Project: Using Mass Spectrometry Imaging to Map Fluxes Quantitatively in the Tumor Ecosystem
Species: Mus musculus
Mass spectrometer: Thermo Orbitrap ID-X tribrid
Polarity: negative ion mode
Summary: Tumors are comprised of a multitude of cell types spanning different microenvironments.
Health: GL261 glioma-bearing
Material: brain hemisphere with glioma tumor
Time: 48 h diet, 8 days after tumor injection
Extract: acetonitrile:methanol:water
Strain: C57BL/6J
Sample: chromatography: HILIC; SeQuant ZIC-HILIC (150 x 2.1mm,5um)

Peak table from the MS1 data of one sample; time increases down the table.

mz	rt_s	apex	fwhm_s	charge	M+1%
93.035	478	1.6e3	29	-	-
196.903	478	1.5e3	31	-	-
543.936	478	1.5e3	12	-	-
131.035	478	1.5e3	23	-	-
100.926	478	1.5e3	44	-	-
218.911	478	1.4e3	31	-	-
93.001	480	2.9e4	75	-	-
742.068	480	1.2e4	8	1	33
154.062	480	1.1e4	25	-	-
96.977	480	9.9e3	35	-	-
100.986	480	9.7e3	25	-	-
190.035	480	9.1e3	8	-	-
83.025	480	6.9e3	15	-	-
237.125	480	6.4e3	44	1	12
144.975	480	6.1e3	21	-	-
194.940	480	5.4e3	10	-	-
262.963	480	5.4e3	17	-	-
157.123	480	5.1e3	10	-	-
122.967	480	4.7e3	12	-	-
118.918	480	3.8e3	27	-	-
92.025	480	3.7e3	27	-	-
77.970	480	3.5e3	25	-	-
148.040	480	3.2e3	42	-	-
247.057	480	3.1e3	12	-	-
309.507	480	3.0e3	10	-	-
250.039	480	2.8e3	8	-	-
228.932	480	2.7e3	19	-	-
263.475	480	2.7e3	8	-	-
107.934	480	2.6e3	12	-	-
116.035	480	2.6e3	35	-	-
78.967	480	2.5e3	15	-	-
79.957	480	2.5e3	10	-	-
764.048	480	2.3e3	8	-	-
162.960	480	2.2e3	23	-	-
583.966	480	2.2e3	8	-	-
198.954	480	2.2e3	27	-	-
122.907	480	2.2e3	8	-	-
276.932	480	1.9e3	33	-	-
87.045	480	1.8e3	39	-	-
80.975	480	1.8e3	19	-	-
274.906	480	1.8e3	19	-	-
114.056	480	1.8e3	52	-	-
176.929	480	1.7e3	17	-	-
184.968	480	1.6e3	19	-	-
182.931	480	1.6e3	23	-	-
105.044	480	1.6e3	42	-	-
587.938	480	1.4e3	8	-	-
89.024	482	2.2e4	6	-	-
173.009	482	1.2e4	12	-	-
146.046	482	8.6e3	8	-	-
138.970	482	4.4e3	12	-	-
116.959	482	2.5e3	25	-	-
229.047	482	1.6e3	23	-	-
134.973	482	1.4e3	21	-	-
78.958	484	3.0e4	6	-	-
88.987	484	1.8e4	8	-	-
303.077	484	1.4e4	6	1	17
236.024	484	1.0e4	12	-	-
96.959	484	8.9e3	8	-	-
85.029	484	5.3e3	13	-	-
184.982	484	4.7e3	8	-	-
303.074	484	3.7e3	10	-	-
113.036	484	2.1e3	19	-	-
203.104	484	1.8e3	10	-	-
255.229	484	1.3e3	14	-	-
401.060	486	9.6e3	12	-	-
285.068	486	6.6e3	8	1	14
102.056	486	5.7e3	35	-	-
563.113	486	3.9e3	8	-	-
87.003	486	3.1e3	10	-	-
445.015	486	2.6e3	6	-	-
97.041	486	2.4e3	39	-	-
340.940	486	2.1e3	14	-	-
107.934	486	2.0e3	12	-	-
122.907	486	2.0e3	14	-	-
423.042	486	1.9e3	8	-	-
284.945	486	1.9e3	8	-	-
356.990	486	1.7e3	8	-	-
629.158	486	1.4e3	8	-	-
158.934	486	1.3e3	10	-	-
151.038	488	2.4e4	10	2	14
325.065	488	2.0e4	12	1	10
489.077	488	1.7e4	10	1	18
128.035	488	1.6e4	59	-	-
226.942	488	1.0e4	14	-	-
206.968	488	9.5e3	12	-	-
347.047	488	5.4e3	10	-	-
607.174	488	5.2e3	8	-	-
98.025	488	4.7e3	10	-	-
393.079	488	3.6e3	10	-	-
91.040	488	3.4e3	21	-	-
117.929	488	3.3e3	14	-	-
80.965	488	3.1e3	48	-	-
403.009	488	2.9e3	10	-	-
667.062	488	2.7e3	6	-	-
228.950	488	2.7e3	10	-	-
402.010	488	2.5e3	10	-	-
265.057	488	2.4e3	12	-	-
105.019	488	2.1e3	10	-	-
263.953	488	2.1e3	10	-	-
